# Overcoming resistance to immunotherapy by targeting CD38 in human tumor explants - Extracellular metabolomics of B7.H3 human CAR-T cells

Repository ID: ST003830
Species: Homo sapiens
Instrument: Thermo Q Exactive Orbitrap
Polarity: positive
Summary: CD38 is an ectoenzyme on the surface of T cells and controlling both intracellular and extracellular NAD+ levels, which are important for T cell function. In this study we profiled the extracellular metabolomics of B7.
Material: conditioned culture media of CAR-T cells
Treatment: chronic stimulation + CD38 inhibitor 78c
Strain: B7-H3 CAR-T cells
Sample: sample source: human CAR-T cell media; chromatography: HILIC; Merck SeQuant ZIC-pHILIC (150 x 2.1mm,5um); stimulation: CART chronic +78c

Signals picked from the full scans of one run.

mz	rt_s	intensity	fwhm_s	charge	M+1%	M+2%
625.540	99	6.8e5	14	1	48	-
388.379	99	6.6e5	10	-	-	-
846.610	99	5.6e5	10	1	51	-
772.584	99	5.0e5	14	1	47	-
579.535	99	4.9e5	20	-	-	-
82.513	99	4.8e5	11	-	-	-
776.232	99	4.5e5	12	1	67	-
223.064	99	4.4e5	20	-	-	-
678.571	99	4.1e5	13	-	-	-
420.332	99	3.8e5	15	-	-	-
653.572	99	3.7e5	15	1	55	-
82.626	99	3.7e5	8	-	-	-
796.585	99	3.7e5	10	-	-	-
415.342	100	3.0e6	13	1	28	-
486.347	100	2.2e6	11	1	23	-
79.511	100	1.0e6	11	-	-	-
441.338	100	9.7e5	13	-	-	-
697.579	100	9.7e5	11	1	43	-
813.684	100	9.3e5	15	1	47	-
811.667	100	9.0e5	15	1	57	-
785.651	100	6.8e5	13	1	45	-
675.543	100	6.7e5	13	1	46	-
731.605	100	6.5e5	17	-	-	-
79.289	100	6.1e5	10	-	-	-
453.288	100	6.1e5	18	-	-	-
707.597	100	5.6e5	11	1	50	-
734.569	100	5.4e5	13	1	42	-
766.573	100	4.9e5	13	-	-	-
780.553	100	4.1e5	13	1	62	-
297.082	100	3.8e5	14	-	-	-
79.288	100	3.6e5	13	-	-	-
405.321	101	2.8e6	13	1	26	-
701.559	101	2.4e6	13	1	43	-
732.616	101	1.7e6	13	-	-	-
628.183	101	1.6e6	14	1	30	-
651.536	101	1.5e6	15	1	42	-
79.399	101	1.5e6	13	-	-	-
341.305	101	1.4e6	15	1	21	-
359.316	101	1.4e6	15	1	30	-
669.548	101	9.2e5	18	1	62	-
735.535	101	8.0e5	14	1	48	-
412.311	101	7.2e5	13	-	-	-
746.569	101	6.7e5	13	-	-	-
79.510	101	5.8e5	14	-	-	-
584.243	101	5.5e5	15	-	-	-
184.074	101	4.0e5	16	-	-	-
689.557	101	3.7e5	14	-	-	-
373.295	102	1.9e6	17	1	22	-
679.566	102	1.7e6	11	1	47	20
374.308	102	1.2e6	15	1	37	-
400.255	102	1.1e6	15	-	-	-
76.397	102	9.2e5	13	-	-	-
402.338	102	8.8e5	13	1	24	-
348.311	102	8.7e5	16	-	-	-
789.552	102	8.1e5	13	-	-	-
650.540	102	5.2e5	9	-	-	-
313.274	104	3.4e6	18	1	22	-
390.322	104	2.8e6	16	1	22	-
427.303	104	2.4e6	22	-	-	-
76.285	104	2.3e6	9	-	-	-
413.307	104	2.3e6	14	1	27	-
331.284	104	2.1e6	18	1	26	-
388.314	104	1.5e6	18	-	-	-
76.284	104	1.4e6	9	-	-	-
729.590	104	1.2e6	14	1	36	-
690.533	104	1.0e6	18	-	-	-
487.281	104	7.2e5	8	-	-	-
707.504	104	7.1e5	17	1	50	-
451.289	104	6.5e5	15	-	-	-
76.175	104	6.2e5	11	-	-	-
473.265	104	6.0e5	16	-	-	-
551.504	104	4.9e5	17	1	36	-
357.300	104	4.7e5	16	-	-	-
357.147	104	3.6e5	15	-	-	-
362.290	105	2.7e6	16	1	25	-
452.285	105	2.6e6	21	-	-	-
345.264	105	1.9e6	16	1	22	-
790.546	105	1.7e6	17	1	46	15
769.505	105	1.2e6	13	-	-	-
658.543	105	9.4e5	15	1	36	-
397.201	105	9.4e5	17	1	30	-
395.277	105	9.1e5	20	-	-	-
817.583	105	8.3e5	13	-	-	-
728.585	105	7.7e5	11	-	-	-
275.113	105	6.5e5	13	-	-	-
76.396	105	6.2e5	14	-	-	-
700.554	105	5.4e5	13	-	-	-
700.589	105	5.3e5	14	1	38	-
797.536	105	4.7e5	10	-	-	-
743.278	105	4.2e5	10	-	-	-
479.320	105	3.9e5	16	-	-	-
299.258	105	3.6e5	17	-	-	-
404.301	105	3.5e5	14	-	-	-
76.173	105	3.5e5	14	-	-	-
798.533	106	1.7e6	15	1	58	18
343.154	106	1.2e6	17	-	-	-
460.270	106	6.0e5	13	1	48	-
380.280	106	4.7e5	13	-	-	-
360.181	106	4.6e5	15	-	-	-
753.474	106	4.2e5	11	-	-	-
281.138	107	3.5e6	15	1	16	-
135.081	107	2.3e6	16	1	11	-
387.193	107	1.8e6	15	1	21	-
107.086	107	4.8e5	15	-	-	-
642.604	107	4.0e5	20	-	-	-
343.188	107	3.7e5	9	-	-	-
352.160	108	1.8e6	14	1	17	-
484.191	108	1.2e6	11	1	35	-
327.232	108	9.0e5	15	-	-	-
327.008	108	6.7e5	11	-	-	-
329.005	108	5.4e5	13	-	-	-
299.162	108	4.8e5	9	-	-	-
271.227	108	4.5e5	14	-	-	-
329.269	108	4.1e5	14	-	-	-
105.034	109	1.4e6	15	-	-	-
596.364	109	7.4e5	10	-	-	-
431.161	109	5.6e5	10	-	-	-
345.242	109	4.8e5	14	-	-	-
243.183	109	4.6e5	15	-	-	-
253.216	109	3.6e5	15	-	-	-
437.194	110	2.8e6	15	1	24	-
367.246	110	1.1e6	16	-	-	-
458.234	110	9.5e5	15	-	-	-
441.208	110	8.3e5	15	1	30	-
325.216	110	6.6e5	11	-	-	-
267.196	110	4.7e5	9	-	-	-
442.340	110	4.0e5	18	-	-	-
354.264	110	4.0e5	8	-	-	-
163.075	112	3.3e6	17	1	12	-
98.071	112	1.3e6	5	-	-	-
536.213	112	1.1e6	15	1	27	-
522.356	112	9.5e5	14	1	32	-
343.227	112	7.6e5	13	-	-	-
453.168	112	7.6e5	15	-	-	-
301.216	112	7.5e5	13	-	-	-
384.296	112	7.4e5	11	-	-	-
457.240	112	6.9e5	16	-	-	-
383.219	112	6.3e5	15	-	-	-
276.196	112	6.2e5	13	-	-	-
321.242	112	5.0e5	11	-	-	-
303.232	112	4.9e5	13	-	-	-
510.356	112	4.3e5	13	-	-	-
396.202	112	4.1e5	8	-	-	-
367.269	112	3.9e5	7	-	-	-
277.216	112	3.5e5	7	-	-	-
118.065	113	2.9e6	16	1	10	-
106.014	113	2.5e6	9	-	-	-
162.076	113	1.9e6	10	-	-	-
316.212	113	1.6e6	11	-	-	-
319.227	113	9.2e5	10	-	-	-
359.221	113	7.1e5	11	-	-	-
337.237	113	6.7e5	8	-	-	-
379.249	113	6.5e5	10	-	-	-
480.345	113	6.0e5	11	-	-	-
101.071	113	5.9e5	6	-	-	-
396.274	113	5.8e5	9	-	-	-
297.242	113	5.4e5	14	-	-	-
351.180	113	5.3e5	9	-	-	-
290.171	113	4.7e5	8	-	-	-
320.170	113	4.5e5	7	-	-	-
280.136	113	4.4e5	8	-	-	-
155.107	113	3.9e5	10	-	-	-
508.377	113	3.9e5	10	-	-	-
309.227	114	1.5e6	7	-	-	-
331.248	114	1.4e6	8	-	-	-
192.138	114	1.2e6	7	-	-	-
295.118	114	9.6e5	18	-	-	-
313.237	114	9.6e5	8	-	-	-
353.230	114	9.5e5	7	-	-	-
296.132	114	8.0e5	7	-	-	-
239.128	114	6.3e5	7	-	-	-
390.071	114	5.4e5	5	-	-	-
401.262	114	5.2e5	8	-	-	-
389.114	114	4.8e5	7	-	-	-
235.154	114	4.7e5	7	-	-	-
398.290	114	4.1e5	5	-	-	-
326.254	114	4.1e5	5	-	-	-
101.060	114	3.5e5	6	-	-	-
295.227	115	1.6e6	9	-	-	-
113.060	115	1.5e6	7	-	-	-
606.344	115	8.3e5	16	1	41	-
335.221	115	7.4e5	18	-	-	-
375.215	115	6.2e5	8	-	-	-
317.211	115	6.2e5	9	-	-	-
219.123	115	5.3e5	7	-	-	-
254.175	115	4.5e5	8	-	-	-
251.185	116	2.5e6	9	-	-	-
349.122	116	1.1e6	7	-	-	-
104.107	116	9.9e5	9	-	-	-
372.275	116	6.4e5	8	-	-	-
217.159	116	5.5e5	8	-	-	-
564.359	117	3.3e6	11	1	52	-
608.386	117	2.7e6	11	-	-	-
652.412	117	1.8e6	10	-	-	-
696.438	117	1.7e6	11	1	22	-
500.305	117	1.2e6	13	-	-	-
115.035	117	8.2e5	6	-	-	-
464.283	118	2.2e6	11	-	-	-
482.294	118	9.9e5	14	-	-	-
161.040	120	3.4e6	9	-	-	-
398.115	120	3.2e6	11	-	-	-
517.331	120	3.1e6	10	1	20	-
669.205	120	3.0e6	8	1	52	-
76.798	120	2.8e6	8	-	-	-
198.053	120	2.8e6	9	-	-	-
313.098	120	1.8e6	8	-	-	-
379.070	120	1.8e6	16	-	-	-
505.212	120	1.7e6	10	-	-	-
707.160	120	1.7e6	8	-	-	-
87.026	120	1.2e6	10	-	-	-
76.909	120	9.6e5	7	-	-	-
91.053	121	3.2e6	7	-	-	-
217.064	121	2.7e6	9	-	-	-
83.775	121	2.4e6	10	-	-	-
210.149	121	2.2e6	8	-	-	-
120.081	121	2.0e6	9	-	-	-
510.170	121	1.7e6	7	-	-	-
76.797	121	1.6e6	8	-	-	-
609.389	121	9.7e5	17	-	-	-
653.415	121	6.8e5	14	-	-	-
76.908	121	5.8e5	7	-	-	-
91.735	121	5.3e5	9	-	-	-
177.068	122	2.9e6	10	-	-	-
393.159	122	2.3e6	10	-	-	-
100.021	122	1.5e6	8	-	-	-
182.025	122	1.2e6	10	-	-	-
137.082	122	1.1e6	9	-	-	-
713.169	122	8.4e5	13	-	-	-
130.065	122	7.2e5	11	-	-	-
261.106	122	6.0e5	14	-	-	-
70.065	122	5.9e5	13	-	-	-
231.149	123	1.2e6	22	-	-	-
375.098	123	7.6e5	17	-	-	-
291.116	123	7.4e5	10	-	-	-
220.133	123	7.3e5	14	-	-	-
307.165	123	6.4e5	14	-	-	-
176.079	124	3.6e6	9	-	-	-
380.164	124	3.1e6	17	-	-	-
97.076	124	1.3e6	7	-	-	-
343.295	124	1.2e6	15	-	-	-
353.048	125	3.1e6	8	1	25	-
174.058	125	2.8e6	9	-	-	-
128.053	125	2.7e6	8	-	-	-
432.311	125	2.7e6	11	1	30	-
450.322	125	2.2e6	11	-	-	-
347.083	125	1.9e6	17	-	-	-
371.227	125	1.5e6	6	-	-	-
414.301	125	1.5e6	14	-	-	-
415.304	125	7.7e5	7	-	-	-
177.102	125	7.1e5	15	-	-	-
244.191	126	1.5e6	7	-	-	-
665.208	126	1.3e6	7	1	52	-
367.176	126	1.1e6	7	-	-	-
117.091	126	6.9e5	5	-	-	-
808.584	126	5.4e5	5	-	-	-
834.600	126	4.7e5	6	-	-	-
210.170	126	4.5e5	5	-	-	-
85.076	128	3.2e6	7	-	-	-
170.118	128	3.1e6	14	-	-	-
193.144	128	2.4e6	7	-	-	-
293.113	128	2.1e6	8	-	-	-
199.097	128	1.9e6	9	-	-	-
226.180	128	1.5e6	8	-	-	-
617.246	128	1.3e6	6	-	-	-
263.121	128	1.2e6	13	-	-	-
467.348	128	7.2e5	6	-	-	-
313.237	128	6.3e5	6	-	-	-
366.148	128	5.0e5	6	-	-	-
327.202	129	3.7e6	8	1	18	-
167.118	129	3.3e6	8	-	-	-
253.143	129	1.8e6	8	-	-	-
212.128	129	1.7e6	11	-	-	-
533.326	129	1.4e6	9	-	-	-
329.093	129	1.2e6	17	-	-	-
151.050	129	1.0e6	7	-	-	-
250.155	129	1.0e6	7	-	-	-
449.136	129	9.0e5	6	-	-	-
211.144	129	5.9e5	15	-	-	-
263.139	129	5.2e5	9	-	-	-
293.149	129	5.1e5	10	-	-	-
373.083	129	5.0e5	10	-	-	-
251.175	130	3.7e6	8	1	18	-
249.135	130	3.0e6	7	-	-	-
321.091	130	1.7e6	7	-	-	-
135.102	130	1.4e6	9	-	-	-
156.139	130	1.3e6	9	-	-	-
226.071	130	1.1e6	6	-	-	-
534.313	130	1.0e6	6	-	-	-
232.108	130	8.9e5	8	-	-	-
280.166	130	7.1e5	13	-	-	-
316.248	130	6.7e5	5	-	-	-
368.095	130	6.6e5	6	-	-	-
260.113	130	6.2e5	5	-	-	-
578.338	130	5.4e5	5	-	-	-
230.129	130	5.4e5	6	-	-	-
330.145	130	5.3e5	7	-	-	-
209.129	130	4.9e5	6	-	-	-
315.134	130	4.7e5	7	-	-	-
508.176	131	3.8e6	7	1	26	-
197.129	131	3.7e6	9	1	12	-
183.077	131	2.4e6	9	-	-	-
490.287	131	1.8e6	6	-	-	-
212.101	131	1.8e6	7	-	-	-
466.317	131	1.7e6	5	-	-	-
233.124	131	1.2e6	6	-	-	-
229.155	131	1.1e6	6	-	-	-
169.097	131	1.0e6	9	-	-	-
339.155	131	9.7e5	7	-	-	-
305.157	131	9.3e5	5	-	-	-
510.320	131	8.6e5	5	-	-	-
155.118	131	8.0e5	8	-	-	-
152.107	131	7.1e5	14	-	-	-
165.113	131	6.8e5	7	-	-	-
482.159	131	5.4e5	6	-	-	-
231.124	131	5.3e5	8	-	-	-
255.106	131	5.2e5	8	-	-	-
212.165	131	5.2e5	8	-	-	-
171.065	131	5.0e5	10	-	-	-
303.135	131	4.8e5	5	-	-	-
225.124	131	4.7e5	16	-	-	-
267.159	131	4.5e5	7	-	-	-
255.159	131	4.1e5	6	-	-	-
313.176	131	3.9e5	30	-	-	-
295.165	131	3.8e5	5	-	-	-
211.181	131	3.4e5	18	-	-	-
202.087	132	3.8e6	7	-	-	-
227.103	132	3.6e6	10	-	-	-
98.071	132	3.6e6	5	-	-	-
466.201	132	3.4e6	6	1	22	-
402.234	132	3.4e6	6	-	-	-
545.208	132	3.1e6	6	1	29	-
137.082	132	2.8e6	5	-	-	-
304.129	132	2.8e6	10	1	14	-
325.122	132	2.7e6	8	1	17	-
140.082	132	2.6e6	5	-	-	-
281.096	132	2.6e6	6	-	-	-
446.260	132	2.6e6	5	-	-	-
151.087	132	2.4e6	9	-	-	-
475.219	132	2.1e6	6	-	-	-
274.107	132	2.1e6	6	-	-	-
101.071	132	2.0e6	6	-	-	-
151.098	132	1.9e6	5	-	-	-
253.071	132	1.8e6	10	-	-	-
174.149	132	1.8e6	11	-	-	-
97.076	132	1.7e6	5	-	-	-
301.122	132	1.7e6	6	-	-	-
154.098	132	1.6e6	6	-	-	-
179.093	132	1.6e6	6	-	-	-
122.071	132	1.5e6	5	-	-	-
136.087	132	1.3e6	5	-	-	-
155.093	132	1.3e6	3	-	-	-
170.093	132	1.3e6	5	-	-	-
153.102	132	1.3e6	16	-	-	-
288.217	132	1.2e6	5	-	-	-
249.124	132	1.2e6	7	-	-	-
123.067	132	1.2e6	3	-	-	-
110.071	132	1.2e6	6	-	-	-
149.082	132	1.2e6	6	-	-	-
193.109	132	1.2e6	6	-	-	-
299.149	132	1.2e6	7	-	-	-
566.136	132	1.2e6	7	-	-	-
175.098	132	1.1e6	9	-	-	-
156.077	132	1.1e6	15	-	-	-
163.098	132	1.1e6	5	-	-	-
163.075	132	1.1e6	8	-	-	-
162.092	132	1.1e6	7	-	-	-
207.124	132	1.0e6	5	-	-	-
217.120	132	1.0e6	9	-	-	-
145.097	132	1.0e6	3	-	-	-
169.109	132	9.5e5	10	-	-	-
187.144	132	9.2e5	15	-	-	-
208.120	132	9.2e5	8	-	-	-
261.131	132	9.1e5	5	-	-	-
113.071	132	8.8e5	8	-	-	-
291.134	132	8.7e5	12	-	-	-
302.233	132	8.7e5	6	-	-	-
165.076	132	8.6e5	6	-	-	-
222.113	132	8.4e5	9	-	-	-
139.098	132	7.6e5	15	-	-	-
126.103	132	7.6e5	11	-	-	-
168.113	132	7.2e5	5	-	-	-
178.097	132	7.2e5	12	-	-	-
135.081	132	7.2e5	14	-	-	-
218.104	132	6.8e5	8	-	-	-
390.089	132	6.1e5	5	-	-	-
204.102	132	6.0e5	6	-	-	-
347.104	132	6.0e5	14	-	-	-
235.133	132	6.0e5	5	-	-	-
321.131	132	5.8e5	8	-	-	-
265.155	132	5.8e5	5	-	-	-
247.119	132	5.8e5	10	-	-	-
167.093	132	5.5e5	13	-	-	-
165.102	132	5.2e5	12	-	-	-
319.129	132	4.3e5	8	-	-	-
483.344	132	4.3e5	6	-	-	-
140.107	132	4.0e5	17	-	-	-
154.123	132	3.9e5	17	-	-	-
265.130	132	3.9e5	11	-	-	-
235.054	132	3.6e5	8	-	-	-
238.108	132	3.5e5	17	-	-	-
